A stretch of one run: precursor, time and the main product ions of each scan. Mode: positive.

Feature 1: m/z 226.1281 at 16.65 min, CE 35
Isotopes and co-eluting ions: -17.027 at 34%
m/z	norm. int.
119.9585	3
162.9103	10
180.0724	5
189.9387	1
190.8852	12
208.1377	57
208.8255	100
210.1313	1

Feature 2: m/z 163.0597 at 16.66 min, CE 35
m/z	norm. int.
60.9931	4
88.9672	9
94.9068	3
103.0459	18
106.9562	26
116.9747	100
120.9140	12
126.9495	6
134.9745	39
145.0019	66

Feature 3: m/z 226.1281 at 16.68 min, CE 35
m/z	norm. int.
119.9691	2
127.9633	1
166.1631	1
180.0435	4
190.9074	12
208.1337	72
208.9923	100
209.9558	1

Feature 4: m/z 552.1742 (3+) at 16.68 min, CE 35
m/z	norm. int.
238.1575	36
269.4277	30
283.1923	100
324.4980	22
347.0042	20
360.1063	42
371.2483	22
415.9413	72
418.0806	41
460.9760	33

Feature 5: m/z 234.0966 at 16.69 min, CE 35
m/z	norm. int.
116.1323	12
122.0617	39
142.1013	11
174.8589	11
188.1056	35
189.9268	32
192.1493	14
206.2154	13
216.0612	100
217.0340	29

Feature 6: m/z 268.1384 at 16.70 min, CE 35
m/z	norm. int.
88.9294	23
135.9906	100
178.0052	13
183.1376	13
200.0918	18
201.1116	19
207.9607	10
222.8973	28
249.8241	50
250.9136	88

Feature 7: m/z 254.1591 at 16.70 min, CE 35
m/z	norm. int.
176.1090	16
206.0970	19
207.9576	66
210.1936	64
218.0643	31
219.0534	23
224.1292	15
226.1041	54
236.0962	100
237.0144	27

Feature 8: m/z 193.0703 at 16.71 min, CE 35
m/z	norm. int.
128.9653	8
135.0146	1
138.9304	2
146.8523	100
151.1566	1
156.9485	44
163.0775	5
164.9963	8
174.9197	30
176.1219	3

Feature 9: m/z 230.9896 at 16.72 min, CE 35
m/z	norm. int.
110.9946	42
143.0672	30
159.0165	28
167.9506	25
168.9908	28
171.1000	50
183.9574	34
184.9716	61
212.0103	54
212.9578	100

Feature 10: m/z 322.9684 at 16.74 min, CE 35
m/z	norm. int.
188.8896	2
193.0255	2
232.8662	46
260.9616	100
276.8734	40
278.0337	3
279.0538	8
286.9107	37
304.3770	10
305.0067	95

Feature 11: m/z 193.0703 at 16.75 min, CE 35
m/z	norm. int.
87.0585	2
128.9298	7
134.9965	2
138.9291	2
146.8406	100
156.8508	45
163.0479	4
163.9394	2
174.8605	32
176.0807	2

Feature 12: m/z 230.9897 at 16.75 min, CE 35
m/z	norm. int.
110.9740	50
142.0564	23
143.1295	24
147.0224	21
171.1080	19
183.9294	40
184.9762	56
212.0483	41
213.0177	100
214.1170	27

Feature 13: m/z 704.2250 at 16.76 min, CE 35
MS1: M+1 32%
m/z	norm. int.
201.1085	18
219.0260	100
260.8607	19
287.0980	60
364.4422	58
365.0500	52
475.1685	43
520.6940	55
521.3336	42
570.1339	19

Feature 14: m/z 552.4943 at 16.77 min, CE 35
m/z	norm. int.
359.9945	68
362.9371	45
371.7941	100
381.3116	67
407.0490	45
417.6931	80
420.1684	47
434.5327	61
485.2355	62
492.2542	43

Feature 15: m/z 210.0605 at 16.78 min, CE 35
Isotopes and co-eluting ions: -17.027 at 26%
m/z	norm. int.
174.9448	5
192.8583	100

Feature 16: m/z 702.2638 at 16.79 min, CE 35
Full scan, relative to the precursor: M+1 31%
m/z	norm. int.
464.1716	45
499.2172	100
512.2256	100
535.3103	94
536.0411	65
540.1895	41
562.0949	76
569.3873	34
575.1588	31

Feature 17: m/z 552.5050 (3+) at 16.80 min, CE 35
m/z	norm. int.
277.3123	39
336.9569	14
349.0141	21
354.9713	19
357.9766	39
363.0640	100
371.0229	40
418.0586	32
455.0787	40
695.8597	24

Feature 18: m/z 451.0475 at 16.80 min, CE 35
m/z	norm. int.
234.9980	13
247.0968	18
256.1280	16
307.0298	36
317.0467	75
353.0746	59
358.9923	17
391.0818	81
414.8585	21
433.0263	100

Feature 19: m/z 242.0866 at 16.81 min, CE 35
m/z	norm. int.
83.8796	21
128.0986	23
129.0782	7
144.0175	11
167.9700	6
196.0985	100
197.1711	18
213.1757	5
224.0553	38
224.9569	25

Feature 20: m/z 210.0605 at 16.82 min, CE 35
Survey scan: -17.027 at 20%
m/z	norm. int.
174.8779	6
192.9339	100

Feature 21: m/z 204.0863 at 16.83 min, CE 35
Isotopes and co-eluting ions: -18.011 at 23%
m/z	norm. int.
59.9009	80
113.9431	57
125.9617	43
144.0207	18
144.9908	49
155.9666	28
158.0218	18
168.0078	100
185.9914	70
187.0606	19

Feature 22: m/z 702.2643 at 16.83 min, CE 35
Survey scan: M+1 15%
m/z	norm. int.
335.1216	27
491.3098	32
535.2111	23
626.3917	100

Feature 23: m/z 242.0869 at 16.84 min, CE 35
m/z	norm. int.
83.9642	25
97.9923	7
128.0563	28
144.0627	13
189.0811	10
195.9877	100
197.1147	29
206.8929	8
223.9922	58
225.0462	24

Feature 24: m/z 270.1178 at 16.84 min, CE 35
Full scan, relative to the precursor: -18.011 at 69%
m/z	norm. int.
153.0873	21
224.1850	7
226.0482	5
229.0362	8
233.8235	8
234.9754	19
239.9817	12
251.1743	12
252.1562	100
254.0747	6

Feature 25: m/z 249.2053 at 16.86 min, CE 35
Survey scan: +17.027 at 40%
m/z	norm. int.
100.9496	6
114.9080	31
116.9670	13
151.0745	4
173.0501	100
174.9714	9
192.9432	5
202.9824	4
231.0138	55
232.0384	26

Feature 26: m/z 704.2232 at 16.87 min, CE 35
m/z	norm. int.
218.9906	100
268.7042	20
287.0441	73
347.1014	19
365.0143	98
414.9709	29
450.9309	48
457.1958	35
520.8237	28
668.5323	19

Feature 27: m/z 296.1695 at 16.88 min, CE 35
m/z	norm. int.
144.9841	3
175.0948	2
206.0132	5
208.0648	3
215.1363	2
235.9521	3
250.1532	5
251.1489	10
278.2862	37
279.0537	100

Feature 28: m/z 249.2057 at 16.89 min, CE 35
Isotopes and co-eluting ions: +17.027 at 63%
m/z	norm. int.
100.9176	5
114.9072	21
116.9425	11
173.0301	100
174.9169	8
186.9589	4
188.9939	4
193.2137	5
230.9910	32
232.0871	14

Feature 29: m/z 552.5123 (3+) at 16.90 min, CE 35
m/z	norm. int.
260.2196	14
354.3014	8
357.6368	8
371.0691	13
372.1233	46
416.8981	17
417.9129	100
494.1088	18
496.1432	15
536.4258	11

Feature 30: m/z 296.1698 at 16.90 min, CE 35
m/z	norm. int.
176.9070	3
206.1078	6
214.8196	8
249.9118	3
251.1315	9
259.9727	4
260.9684	4
278.2989	32
279.0754	100
286.9042	7

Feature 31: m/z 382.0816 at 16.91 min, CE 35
m/z	norm. int.
181.0598	12
201.9298	17
218.1123	11
219.9904	32
235.2740	10
252.9700	73
292.1106	27
307.0915	21
320.0912	37
364.0105	100

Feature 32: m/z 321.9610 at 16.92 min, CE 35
m/z	norm. int.
130.0069	1
193.0452	1
259.9601	2
275.9882	2
277.9253	100
286.1751	1
303.0966	3
303.9951	3

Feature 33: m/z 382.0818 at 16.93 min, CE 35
m/z	norm. int.
219.1137	9
220.0960	12
253.0169	100
290.8767	9
292.0803	12
307.1602	8
318.9680	11
320.0331	35
337.9869	16
364.0067	46

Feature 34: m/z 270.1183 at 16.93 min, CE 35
m/z	norm. int.
145.0296	11
147.0266	15
152.9361	31
224.2619	15
227.2626	17
228.9722	13
240.0409	19
251.2262	19
252.1273	100
252.9411	28

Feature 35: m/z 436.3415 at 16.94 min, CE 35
m/z	norm. int.
148.9553	4
232.1494	4
233.1156	3
251.0733	2
278.9405	3
390.3532	17
391.0742	100
391.9425	4
400.1047	2
418.0124	9

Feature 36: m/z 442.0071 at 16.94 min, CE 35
m/z	norm. int.
148.1562	14
235.1406	12
279.3448	19
293.1202	11
306.9687	99
308.1018	81
344.1864	11
367.8842	9
423.9630	100
425.4623	19

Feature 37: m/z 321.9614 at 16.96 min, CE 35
m/z	norm. int.
174.0415	1
259.9957	2
275.9038	1
277.9822	100
303.1474	2
303.9804	3

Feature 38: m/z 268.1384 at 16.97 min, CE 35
m/z	norm. int.
135.1518	32
136.0590	100
182.1295	9
195.8138	10
201.1970	14
222.0749	15
226.2659	16
233.0242	22
250.1995	83
250.9755	75

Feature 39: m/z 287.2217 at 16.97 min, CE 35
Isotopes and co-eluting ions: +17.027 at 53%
m/z	norm. int.
124.0015	74
125.0181	57
187.0965	11
203.0089	100
224.9943	29
227.1221	16
241.0051	16
259.1374	20
269.0798	84
270.0399	13

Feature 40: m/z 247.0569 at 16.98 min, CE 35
m/z	norm. int.
85.9682	23
163.0528	5
168.9391	4
173.0008	7
187.0195	4
201.0695	6
228.0037	5
229.0937	100
230.2239	4
232.0323	12

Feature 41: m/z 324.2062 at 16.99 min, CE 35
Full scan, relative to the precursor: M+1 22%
m/z	norm. int.
212.0343	3
262.0113	1
268.1638	100
306.0714	1

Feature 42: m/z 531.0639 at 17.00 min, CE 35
m/z	norm. int.
248.9047	5
276.9199	29
288.9649	5
306.8110	28
308.9640	5
336.7691	21
351.1697	5
369.0527	26
396.3994	17
397.0543	100

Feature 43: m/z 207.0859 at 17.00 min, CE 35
m/z	norm. int.
88.9513	22
126.9177	13
128.9233	20
133.0770	47
144.9801	36
146.9449	23
151.0749	90
161.0928	11
178.9519	9
188.8912	100

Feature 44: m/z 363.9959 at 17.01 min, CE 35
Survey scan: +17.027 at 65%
m/z	norm. int.
179.1458	8
217.1214	100
257.7133	7
261.2000	5
274.2049	10
282.1340	25
303.9063	22
320.0554	37
327.1823	10
346.2507	8

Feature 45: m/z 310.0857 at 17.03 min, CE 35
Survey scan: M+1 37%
m/z	norm. int.
118.0062	4
145.9924	2
164.0018	25
180.9703	100
235.1139	17
292.0365	9
293.0748	1

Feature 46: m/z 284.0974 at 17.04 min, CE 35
m/z	norm. int.
104.9271	34
126.8937	10
135.0883	10
230.9160	41
247.0944	10
248.2580	54
249.0741	100
265.2166	18
266.0521	39
269.9998	11

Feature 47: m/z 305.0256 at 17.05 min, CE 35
m/z	norm. int.
143.0536	22
201.9944	6
203.0972	27
214.9739	9
241.2667	6
259.2319	14
260.8520	22
286.2263	100
287.2087	36
288.1164	5

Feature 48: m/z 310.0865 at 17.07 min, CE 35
m/z	norm. int.
118.0764	2
145.9624	3
163.9438	27
181.0038	100
235.0911	18
247.0287	1
274.1067	1
291.1393	1
292.1630	10
293.1679	3

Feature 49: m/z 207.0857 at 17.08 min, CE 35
m/z	norm. int.
88.9275	23
111.0423	10
126.9799	11
129.0126	17
133.0364	43
145.0068	28
146.8426	16
150.9756	100
178.9520	11
189.0239	91

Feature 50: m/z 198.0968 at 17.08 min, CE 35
m/z	norm. int.
69.0216	39
80.9390	52
82.9938	96
93.0274	40
94.9034	47
97.0311	100
100.0495	41
107.0504	71
121.1043	53
180.0081	73

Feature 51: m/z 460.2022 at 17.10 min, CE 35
m/z	norm. int.
145.0763	36
230.7988	42
279.6915	82
297.3171	75
298.0038	100
342.4005	37
360.7866	30
424.7127	34
441.2386	47
441.8648	50

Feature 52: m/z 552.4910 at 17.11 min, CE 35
m/z	norm. int.
359.9227	40
371.1491	51
372.3236	55
403.2076	77
417.7632	100
491.9238	41
493.0301	39
516.1418	36
534.2790	38
535.5057	46

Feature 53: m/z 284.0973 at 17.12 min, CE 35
m/z	norm. int.
95.0267	10
104.8739	23
135.0530	11
231.0468	26
247.1125	19
248.2118	46
248.9580	100
265.2216	31
266.1638	33
270.1144	12

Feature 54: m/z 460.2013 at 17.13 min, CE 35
m/z	norm. int.
280.0923	52
297.9347	100
324.7566	29
325.7706	21
343.9791	14
369.0740	17
378.8388	23
387.9902	13
415.1490	45
441.6774	18

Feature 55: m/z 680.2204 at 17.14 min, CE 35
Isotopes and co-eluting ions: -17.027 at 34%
m/z	norm. int.
280.8760	34
298.9025	54
320.8334	29
364.8623	100
497.0191	32
529.7491	29
530.5183	45
546.1942	14
661.7081	16
662.4888	45

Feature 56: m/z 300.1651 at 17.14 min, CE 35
m/z	norm. int.
118.0513	25
135.9943	9
138.0871	15
254.9916	12
256.0372	10
265.0352	11
282.0812	28
283.1617	19
284.1971	8
286.1635	100

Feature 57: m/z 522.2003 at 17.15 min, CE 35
m/z	norm. int.
271.0575	39
319.3748	29
324.9611	94
329.9835	31
342.8879	49
392.9908	24
424.1052	28
439.1802	28
486.7255	100
505.5472	44

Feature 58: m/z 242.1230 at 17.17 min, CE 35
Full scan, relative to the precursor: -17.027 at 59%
m/z	norm. int.
83.9811	23
128.0961	25
144.0286	20
183.0936	14
188.9659	9
196.1260	77
197.1836	35
206.7997	14
223.9852	100
225.0099	64

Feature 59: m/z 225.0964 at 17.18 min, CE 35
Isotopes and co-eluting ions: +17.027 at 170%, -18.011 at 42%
m/z	norm. int.
104.9924	7
147.0187	12
162.8213	7
179.1180	13
183.9500	14
197.0398	9
207.0214	100
208.0559	18
209.0776	63
211.0271	8

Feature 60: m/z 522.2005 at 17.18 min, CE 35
m/z	norm. int.
270.9037	15
280.9010	15
324.8374	55
330.1088	12
341.8816	28
342.8223	100
486.0732	94
486.7971	44
501.9924	22
504.3680	67

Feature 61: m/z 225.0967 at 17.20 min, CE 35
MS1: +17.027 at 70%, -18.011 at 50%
m/z	norm. int.
104.9744	17
147.1169	12
162.8961	9
183.0401	14
183.9850	19
189.0336	13
197.0719	13
207.0584	100
208.0614	16
209.0401	48

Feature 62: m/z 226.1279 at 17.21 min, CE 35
m/z	norm. int.
120.1124	1
145.0792	1
162.9461	11
179.9829	6
184.9880	2
197.9611	2
208.1543	85
208.8707	100
210.0728	1

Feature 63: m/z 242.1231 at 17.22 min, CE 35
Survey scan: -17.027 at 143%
m/z	norm. int.
84.0209	23
128.0751	28
144.0211	13
183.0975	18
188.8249	11
196.1029	65
197.1189	51
206.2356	11
223.9316	100
224.9148	49

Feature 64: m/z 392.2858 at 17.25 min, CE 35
m/z	norm. int.
148.9646	100
150.0286	79
166.9508	28
167.9379	16
230.1154	35
261.2867	27
263.1955	16
278.9695	28
279.9496	27
374.0647	31

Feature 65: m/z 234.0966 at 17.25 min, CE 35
m/z	norm. int.
105.0913	9
122.0022	22
171.9331	10
188.0425	21
190.0362	21
192.0501	9
197.9627	19
206.1273	9
215.9993	100
217.0435	40

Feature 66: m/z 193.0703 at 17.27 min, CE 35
m/z	norm. int.
87.0312	2
128.9131	7
135.0105	2
138.9365	2
146.8318	100
156.9335	42
162.9429	4
165.0147	10
174.8481	28
176.0940	3

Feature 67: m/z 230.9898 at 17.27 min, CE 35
m/z	norm. int.
111.0046	51
143.0072	35
147.0014	18
158.8083	17
168.9935	22
171.0415	30
185.0343	38
212.1623	44
212.9957	100
214.0271	17

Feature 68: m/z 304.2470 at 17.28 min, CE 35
m/z	norm. int.
166.1371	4
214.1177	4
242.2125	4
258.0110	7
259.0586	3
260.0623	5
263.1212	6
286.1414	100
286.9111	17
294.9633	3

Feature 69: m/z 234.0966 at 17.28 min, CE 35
m/z	norm. int.
115.9726	7
121.9634	25
161.9338	7
187.9531	20
189.8541	23
192.0466	16
197.8685	25
206.0596	8
215.9939	100
217.1225	14

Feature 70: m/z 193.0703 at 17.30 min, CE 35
m/z	norm. int.
118.9911	1
128.9555	8
133.0071	1
138.9912	2
146.9014	100
156.9280	39
163.0585	5
164.9355	8
174.8827	24
176.1504	3

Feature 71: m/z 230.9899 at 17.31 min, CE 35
m/z	norm. int.
110.9950	52
143.1065	33
159.0300	22
168.8603	24
170.8043	55
184.8755	71
203.1179	27
212.0546	61
212.9964	100
214.1148	28

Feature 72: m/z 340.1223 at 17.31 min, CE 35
m/z	norm. int.
156.8607	10
170.8831	9
174.9174	45
188.9999	28
287.0728	19
295.0826	4
296.1288	4
304.0859	6
304.7841	12
322.0894	100

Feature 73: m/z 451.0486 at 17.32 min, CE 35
m/z	norm. int.
244.8616	31
273.0072	18
300.8304	24
352.9702	28
359.1165	26
361.2644	21
362.6654	23
391.2347	100
405.1361	31
433.2666	39

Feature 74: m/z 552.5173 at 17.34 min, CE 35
m/z	norm. int.
352.9709	40
357.0235	78
375.0786	33
376.0179	56
389.7322	42
418.0692	37
422.8689	100
431.9619	61
490.7702	40
536.4402	33

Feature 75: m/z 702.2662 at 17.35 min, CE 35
m/z	norm. int.
491.1297	50
511.5177	28
512.3206	100
535.0828	51
557.7427	100
604.9600	28
612.3322	28
683.7144	21
684.3312	16

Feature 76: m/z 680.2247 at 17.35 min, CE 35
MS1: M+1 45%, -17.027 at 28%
m/z	norm. int.
299.1184	49
364.7133	100
452.7502	43
454.6725	76
496.6911	31
512.2068	37
606.9543	70
630.7725	37
644.8472	28
662.5905	27

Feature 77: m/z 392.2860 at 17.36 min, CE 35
m/z	norm. int.
148.9529	100
150.0058	35
166.8844	26
168.0383	8
229.9334	20
278.8916	14
280.0349	29
301.7021	7
333.0537	7
346.1102	7

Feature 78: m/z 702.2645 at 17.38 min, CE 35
m/z	norm. int.
536.1235	100
554.7339	29
568.0684	13
569.5135	8
629.9004	12

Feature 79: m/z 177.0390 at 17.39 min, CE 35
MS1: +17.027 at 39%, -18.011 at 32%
m/z	norm. int.
94.8691	5
129.0155	6
140.8425	100
148.9875	4
153.9745	1
158.8190	6

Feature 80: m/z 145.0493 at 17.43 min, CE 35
m/z	norm. int.
84.9999	2
98.9474	26
126.8718	100

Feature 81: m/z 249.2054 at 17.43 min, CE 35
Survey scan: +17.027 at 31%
m/z	norm. int.
101.0023	9
114.9250	31
116.8459	8
172.8941	100
175.0195	8
189.0274	4
193.2063	4
202.9261	4
230.9642	32
232.0221	7

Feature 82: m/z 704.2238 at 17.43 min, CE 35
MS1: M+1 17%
m/z	norm. int.
218.8601	37
287.0227	27
303.1116	13
328.9807	19
347.0240	18
364.8832	100
414.6563	23
450.8932	30
520.8327	35
666.6182	11

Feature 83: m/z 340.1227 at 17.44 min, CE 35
m/z	norm. int.
157.0428	8
171.0430	6
174.8883	39
188.9907	24
259.2175	3
287.0064	15
303.9479	6
304.8279	12
322.1237	100
323.1792	7

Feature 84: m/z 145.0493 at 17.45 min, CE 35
m/z	norm. int.
84.9643	2
98.9105	25
126.9691	100

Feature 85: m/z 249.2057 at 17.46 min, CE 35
m/z	norm. int.
101.0188	7
114.8850	39
116.9494	14
173.0337	100
174.9453	9
189.0163	3
203.0645	4
213.1250	4
230.9963	34
232.0874	8

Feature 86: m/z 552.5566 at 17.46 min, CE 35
m/z	norm. int.
331.9981	41
356.7031	53
357.3226	42
358.0074	51
372.1125	49
377.0217	38
455.2020	59
461.0752	42
533.9999	40
535.1472	100

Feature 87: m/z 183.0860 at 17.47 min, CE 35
m/z	norm. int.
85.9272	44
112.0672	9
124.9636	16
137.9640	17
140.0099	14
141.9657	10
142.9899	15
148.0466	32
156.1358	8
165.9259	100

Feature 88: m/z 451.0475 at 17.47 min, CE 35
m/z	norm. int.
275.1120	19
316.9902	28
318.3354	14
346.8909	56
353.2271	43
354.1273	41
365.2776	13
391.1967	100
432.2427	18
433.2668	31

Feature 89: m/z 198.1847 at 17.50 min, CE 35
m/z	norm. int.
68.9764	45
80.9295	34
82.9438	90
92.9967	38
95.0251	40
96.9770	100
100.0513	37
107.0263	47
120.9453	39
180.0164	89

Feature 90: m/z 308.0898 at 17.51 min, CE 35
m/z	norm. int.
143.9709	3
146.0356	1
161.9789	24
178.9838	100
233.0652	19
243.9576	2
244.9630	1
272.1937	2
290.0007	9
291.1348	2

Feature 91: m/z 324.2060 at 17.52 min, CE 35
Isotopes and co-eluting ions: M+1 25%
m/z	norm. int.
212.0996	3
268.1658	100
306.1239	1

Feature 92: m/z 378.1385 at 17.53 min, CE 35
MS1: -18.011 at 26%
m/z	norm. int.
153.0185	1
180.9194	100
234.0777	1
316.1287	1
317.0698	1
331.9060	1
333.9051	4
345.9832	1
360.1668	6
361.2945	3

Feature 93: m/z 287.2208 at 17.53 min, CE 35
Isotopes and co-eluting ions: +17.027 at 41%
m/z	norm. int.
124.0373	32
124.9226	48
203.0986	100
206.1519	34
222.9451	20
225.1091	24
240.9933	17
269.0173	63
269.8761	15
278.1908	30

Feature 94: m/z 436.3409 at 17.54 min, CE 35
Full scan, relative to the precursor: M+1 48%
m/z	norm. int.
232.2007	3
278.9791	4
307.1942	9
318.9758	2
374.2596	4
376.0785	8
390.3947	10
391.1230	100
400.3517	2
418.1550	10

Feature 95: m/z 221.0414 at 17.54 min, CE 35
m/z	norm. int.
104.9618	15
121.9651	32
123.0436	83
153.9415	14
160.8195	7
165.0850	17
175.0700	26
193.0951	21
203.0311	100
204.0128	10

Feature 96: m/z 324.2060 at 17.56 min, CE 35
m/z	norm. int.
212.1034	3
268.1081	100
305.9401	1

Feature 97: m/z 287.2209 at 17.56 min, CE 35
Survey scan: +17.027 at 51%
m/z	norm. int.
124.0166	60
125.0243	48
175.0421	17
200.9919	25
203.0648	90
206.0935	33
223.0131	23
225.0312	26
241.0300	23
269.1194	100

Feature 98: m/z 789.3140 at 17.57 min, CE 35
m/z	norm. int.
597.1484	100

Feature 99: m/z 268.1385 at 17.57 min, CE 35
m/z	norm. int.
88.9786	31
134.8579	14
135.9973	100
151.1602	14
211.9931	8
221.7829	11
223.1159	13
233.0357	22
240.1531	13
251.0583	45

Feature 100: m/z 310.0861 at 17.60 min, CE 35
m/z	norm. int.
117.9658	2
145.9910	2
163.9925	26
180.9814	100
235.0567	16
274.0898	1
292.1418	8
293.0974	3

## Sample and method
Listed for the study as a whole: Petroselinum crispum, blank sample
Mass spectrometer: LTQ-FT (Thermo Fisher Scientific)
Run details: organism: Petroselinum crispum; treatment: greenhouse grown, 34S labeled; tissue: shoot; cultivar: Paramount
Study: LC-MS analysis of parsley
Accession: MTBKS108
